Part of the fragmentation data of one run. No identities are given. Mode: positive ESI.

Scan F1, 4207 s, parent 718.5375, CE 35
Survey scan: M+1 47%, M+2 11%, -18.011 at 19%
<masses>577.5728 578.5380 621.1905</masses>
<heights>100 97 1</heights>

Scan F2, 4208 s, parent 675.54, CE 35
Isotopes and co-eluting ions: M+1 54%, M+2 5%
<masses>282.3474 329.2451 343.0345 408.2845 461.9800 473.3131 486.5320 493.4788 509.2276 520.1783 571.3837 588.9449 600.6750 604.8558 617.6638 640.0887 643.5306 657.5671 658.4951 666.8886</masses>
<heights>5 5 8 10 4 12 8 17 3 15 3 6 5 23 36 4 18 100 9 10</heights>

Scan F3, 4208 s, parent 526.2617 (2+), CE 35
<masses>166.1095 217.0170 222.9549 313.2392 317.1105 325.2509 358.1913 361.1926 385.8375 409.5025 421.2888 469.0616 491.2217 493.5052 496.5449 508.2574 509.3691 517.0800 562.3904 570.3528 582.4629 584.5912 600.7538 665.5445 717.5430 735.4626 786.6010 787.4335 788.5606 791.9944 806.1068 858.0914 868.5186 886.2622 887.0722 887.6745</masses>
<heights>10 3 3 5 16 2 2 2 3 7 6 3 8 3 2 19 5 3 10 29 11 2 3 3 6 86 15 4 2 4 3 3 5 100 5 19</heights>

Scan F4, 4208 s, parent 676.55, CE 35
<masses>300.1454 310.7270 373.2592 407.4282 440.1804 446.1323 496.0765 504.7271 511.2781 514.6875 526.1087 530.1940 547.4775 570.5779 610.4438 618.4044 633.1252 639.6678 640.2770 643.1512 657.5970 658.6356</masses>
<heights>53 46 13 18 15 100 40 12 23 30 33 41 41 22 12 56 13 19 11 70 89 43</heights>

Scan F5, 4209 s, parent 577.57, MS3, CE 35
<masses>179.2918 202.6289 239.1135 247.2483 265.2572 340.5263 503.8134</masses>
<heights>10 32 25 24 100 23 9</heights>

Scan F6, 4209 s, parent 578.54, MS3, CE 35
<masses>187.2511 203.0028 205.2542 209.3766 220.8479 222.4439 223.2995 238.9427 240.1364 247.2953 257.4464 265.2395 266.3420 322.4464 475.5115 503.4109 521.6480</masses>
<heights>16 24 7 11 22 8 19 93 43 8 15 100 26 23 6 25 12</heights>

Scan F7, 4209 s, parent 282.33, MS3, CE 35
<masses>83.1086 92.8551 94.9534 99.9996 108.9985 120.9984 134.9838 149.1938 151.0733 179.4269 181.9717 211.0570 212.1032 236.0558 240.0198 247.2807 252.2604 254.3432 264.2987 265.2638</masses>
<heights>1 1 4 1 2 5 4 2 2 2 1 13 2 2 2 2 66 2 100 21</heights>

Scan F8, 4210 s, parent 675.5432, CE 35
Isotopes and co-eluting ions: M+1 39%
<masses>255.2370 301.1837 303.0188 345.1806 348.9049 364.9011 399.2191 413.9847 424.8433 436.2703 448.4706 509.4913 534.6316 544.1790 545.2532 588.9915 597.1206 598.5793 611.3982 619.4515 639.3416 642.5472 643.3137 657.5756</masses>
<heights>11 7 12 8 3 7 11 4 7 5 12 6 18 4 11 12 14 6 12 12 10 11 5 100</heights>

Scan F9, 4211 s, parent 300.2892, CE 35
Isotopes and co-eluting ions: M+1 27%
<masses>265.0567 282.2745 283.0909</masses>
<heights>1 100 2</heights>

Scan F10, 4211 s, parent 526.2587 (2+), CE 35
<masses>166.0485 211.0058 212.2826 246.0747 316.9862 365.2217 396.5333 413.5233 421.0347 439.0099 443.5519 444.3845 469.4339 484.7371 491.2924 507.5862 508.2287 516.8747 562.2852 567.2281 570.4840 582.5879 584.3844 638.6061 641.0756 717.5540 735.3718 740.5557 770.1442 787.0906 788.4485 789.4468 806.6198 809.7690 886.3122 887.2233</masses>
<heights>8 2 3 3 6 1 3 2 3 2 4 4 4 2 4 10 7 3 2 3 8 4 3 2 4 8 62 5 2 2 2 2 5 3 100 5</heights>

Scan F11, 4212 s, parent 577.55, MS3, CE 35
<masses>238.9428 247.0020 265.2483 285.1574 293.7871 297.2897 321.3221 346.9187 454.6926 503.7719 521.3996</masses>
<heights>68 90 100 34 17 32 13 14 11 47 15</heights>

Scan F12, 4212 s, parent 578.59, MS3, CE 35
<masses>239.0220 245.6713 247.3443 247.9733 265.3114 275.4691 322.1183 405.4555 521.4896</masses>
<heights>34 15 35 5 100 6 10 17 9</heights>

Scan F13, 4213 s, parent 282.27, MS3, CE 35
<masses>93.0007 95.0659 97.1128 100.0103 108.8553 110.9050 120.9415 123.9984 135.1047 149.0819 164.9501 184.0201 211.0499 212.4024 221.4289 238.2889 247.1912 252.2898 264.3014 265.2368</masses>
<heights>2 5 1 1 4 1 5 1 3 1 1 1 15 2 2 1 5 62 100 19</heights>

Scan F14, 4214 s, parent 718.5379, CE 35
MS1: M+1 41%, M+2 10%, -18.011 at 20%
<masses>575.6791 576.9291 577.5621 677.2720</masses>
<heights>1 17 100 1</heights>

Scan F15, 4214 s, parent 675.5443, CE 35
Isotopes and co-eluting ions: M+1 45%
<masses>409.0361 437.2485 444.9849 463.7377 471.1496 529.4594 552.2164 586.7468 587.8397 589.3398 592.7261 598.1408 612.9898 623.8909 633.7680 637.3025 639.7219 642.6562 644.2466 648.4284 651.9058 657.3797 659.0181 665.9865</masses>
<heights>4 22 4 4 7 4 6 4 19 32 9 7 4 20 38 11 16 3 12 5 4 100 8 3</heights>

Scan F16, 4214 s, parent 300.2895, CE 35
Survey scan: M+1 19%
<masses>265.0178 282.3025</masses>
<heights>2 100</heights>

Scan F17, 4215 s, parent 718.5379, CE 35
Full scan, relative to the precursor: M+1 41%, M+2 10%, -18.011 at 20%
<masses>427.3741 526.7697 573.6782 577.5339 578.6418 579.8233 591.6993 686.5574</masses>
<heights>2 1 1 100 78 1 1 1</heights>

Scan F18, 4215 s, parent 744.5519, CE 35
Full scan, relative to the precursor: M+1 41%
<masses>327.0618 339.4020 467.3815 603.8718 604.6562 659.7662 709.3948 722.9092 727.8764</masses>
<heights>1 3 2 30 100 1 1 2 5</heights>

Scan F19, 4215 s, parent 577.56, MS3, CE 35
<masses>163.2115 166.4463 191.0406 239.0562 247.2845 265.3881 295.2659 313.3159 337.3083 425.3530 521.2841</masses>
<heights>15 22 17 51 49 100 19 46 10 23 32</heights>

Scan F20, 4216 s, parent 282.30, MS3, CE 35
<masses>81.9653 92.9114 94.9561 107.1142 109.0309 111.0441 121.0191 123.1909 125.0041 135.1553 151.1538 163.1784 165.2757 169.5327 170.1524 183.8335 184.5459 210.9672 226.2199 238.2241 247.4800 252.2608 262.4536 264.2761 265.3057</masses>
<heights>2 1 3 1 1 2 5 1 1 4 3 4 2 3 1 1 2 14 2 2 3 69 2 100 29</heights>

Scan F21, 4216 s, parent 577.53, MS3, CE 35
<masses>239.0146 247.3245 265.0756 296.9617 297.5779 321.4481 503.2496</masses>
<heights>13 60 46 21 32 72 100</heights>

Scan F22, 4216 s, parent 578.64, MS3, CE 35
<masses>165.1422 186.9998 248.1890 265.2863 266.2880 322.2512 486.8257</masses>
<heights>12 16 53 100 88 19 12</heights>

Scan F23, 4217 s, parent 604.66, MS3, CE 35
<masses>179.1888 265.2142 279.3990 340.8165 390.5400 512.5673 530.3882</masses>
<heights>50 98 40 100 35 48 31</heights>

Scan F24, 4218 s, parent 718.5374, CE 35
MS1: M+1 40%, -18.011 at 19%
<masses>577.4914</masses>
<heights>100</heights>

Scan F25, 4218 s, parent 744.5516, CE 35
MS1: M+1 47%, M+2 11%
<masses>603.5221 671.6789 725.6739</masses>
<heights>100 1 2</heights>

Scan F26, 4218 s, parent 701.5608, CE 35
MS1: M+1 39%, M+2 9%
<masses>267.2431 273.1474 308.8625 337.3457 338.3383 362.4155 364.3063 365.4196 389.8366 412.2751 438.2754 441.1290 445.7409 460.2114 461.1619 478.5043 518.7083 539.4014 542.0816 582.3021 631.5693 643.1478 658.0045 662.7987 663.4920 665.1704 671.4603 672.4589 677.8875 682.6797 683.5366</masses>
<heights>6 6 3 21 7 6 100 35 6 2 1 2 5 2 1 4 6 2 9 2 5 4 2 4 5 3 4 2 11 6 48</heights>

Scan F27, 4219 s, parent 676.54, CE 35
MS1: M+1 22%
<masses>262.9429 321.7618 339.3953 373.2789 376.1639 401.3198 406.1548 426.2229 427.2681 472.8172 529.0866 535.6403 545.6907 547.4899 561.5319 562.6400 564.4685 565.4296 567.5891 574.6187 586.4175 588.1593 605.5814 615.5497 626.8399 630.1990 640.6100 643.1606 644.5580 648.2067 653.2114 657.3441 658.6603 659.3143 662.6659 665.2290</masses>
<heights>21 48 12 14 27 10 6 11 10 57 7 28 14 25 12 14 37 24 24 25 36 17 12 24 13 9 12 40 8 10 11 57 100 52 32 10</heights>

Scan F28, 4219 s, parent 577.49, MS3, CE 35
<masses>169.2106 177.1278 239.0414 247.3236 256.8997 265.3637 277.6277 297.2490 321.4278 323.3586 339.5603 503.3246 521.6595</masses>
<heights>5 7 35 31 7 100 31 11 36 6 20 18 6</heights>

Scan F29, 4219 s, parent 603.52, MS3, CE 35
<masses>179.2590 233.1900 247.1588 265.2444 321.3269 323.8556 327.3772 389.4449 501.2972 511.7442 529.8266 547.4282 586.2547 593.0418</masses>
<heights>3 11 6 100 16 4 8 3 2 6 19 4 7 14</heights>

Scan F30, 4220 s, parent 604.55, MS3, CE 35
<masses>210.9177 247.2644 248.2697 265.3057 266.0058 304.3712 321.3745 322.5519 340.3290 530.7164 590.6573</masses>
<heights>55 19 75 100 86 15 22 30 23 53 28</heights>

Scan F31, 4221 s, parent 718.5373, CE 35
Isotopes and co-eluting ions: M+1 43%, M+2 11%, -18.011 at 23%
<masses>577.0054 577.7041 605.3882</masses>
<heights>11 100 1</heights>

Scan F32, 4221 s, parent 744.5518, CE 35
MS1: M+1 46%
<masses>602.9532 603.5860</masses>
<heights>6 100</heights>

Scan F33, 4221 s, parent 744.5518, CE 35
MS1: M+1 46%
<masses>463.3574 473.8518 495.1912 496.3121 529.9442 553.2496 565.4636 604.0768 604.7148 670.2233 679.5323 692.5477 699.2062 709.0176 717.8635 723.5161 727.0148</masses>
<heights>2 3 1 2 2 2 3 70 100 3 4 8 1 2 2 4 7</heights>

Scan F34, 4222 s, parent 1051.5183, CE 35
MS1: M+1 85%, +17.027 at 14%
<masses>326.1882 414.9094 422.3911 425.4313 445.7071 473.5400 475.2115 491.1768 491.8226 524.4749 542.5527 552.5472 562.4337 570.4602 618.4788 631.5109 641.3077 643.4869 689.8527 717.6514 735.5146 740.7291 750.8363 754.7780 760.1071 788.1199 788.7291 806.4723 859.9796 869.6128 887.5419 900.5332 1017.0112 1017.9297 1034.3716 1036.7441</masses>
<heights>2 5 2 3 2 1 3 15 4 6 4 1 8 15 3 2 4 4 2 2 100 1 1 2 2 8 3 43 2 1 48 3 3 7 7 10</heights>

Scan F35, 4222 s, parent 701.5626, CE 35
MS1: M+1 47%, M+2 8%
<masses>265.3042 266.2666 337.3839 338.3242 364.3360 365.3533 385.2099 535.6221 552.3230 559.5976 571.3485 601.8421 609.9921 613.4515 616.1511 634.4310 635.8754 654.9730 660.0681 682.4946 683.6175 684.4559 686.3401</masses>
<heights>1 11 7 15 100 27 1 1 3 4 2 2 1 2 3 2 3 5 4 3 29 7 3</heights>

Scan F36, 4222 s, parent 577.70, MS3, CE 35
<masses>173.0330 176.4864 179.0912 180.9860 191.4624 215.0320 219.3957 221.3565 239.1065 247.1950 265.3164 285.2861 307.4759 313.5287 321.3085 339.4737 503.6580 521.7269</masses>
<heights>10 3 3 2 6 5 6 6 43 23 100 3 2 1 12 2 13 8</heights>

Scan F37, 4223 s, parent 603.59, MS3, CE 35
<masses>183.2637 209.1095 232.8402 265.3214 285.3925 303.4175 314.3256 321.5389 339.3909 399.6711 529.8539</masses>
<heights>7 7 5 100 10 6 4 5 14 6 9</heights>

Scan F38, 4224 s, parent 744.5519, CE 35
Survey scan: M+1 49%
<masses>603.5952</masses>
<heights>100</heights>

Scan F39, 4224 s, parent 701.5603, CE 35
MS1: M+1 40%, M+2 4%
<masses>252.0716 267.7859 326.2694 337.3269 338.1820 364.3896 365.4113 388.3878 484.2618 527.3752 533.4383 551.5063 559.5443 575.7786 578.2415 591.2387 601.9463 621.4532 627.1226 647.3492 665.2476 669.4413 682.6797 683.6270 684.5073 695.1432</masses>
<heights>2 4 3 27 5 100 50 2 4 2 1 5 5 2 1 4 7 3 11 3 2 4 4 16 1 2</heights>

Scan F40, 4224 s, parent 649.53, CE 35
<masses>184.0096 245.1218 395.3354 415.3679 442.8024 479.4955 495.3634 525.5372 527.0472 535.2979 549.2039 551.0133 560.1554 568.2751 572.7219 613.8510 618.4767 626.3936 631.6086 636.8519</masses>
<heights>100 9 19 3 20 4 9 5 15 5 9 7 15 13 9 2 6 6 10 18</heights>

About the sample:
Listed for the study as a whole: food metagenome, blank sample
MS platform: LTQ-FT (Thermo Fisher Scientific)
Sample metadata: organism: food metagenome; food: Cheeses (processed)
Data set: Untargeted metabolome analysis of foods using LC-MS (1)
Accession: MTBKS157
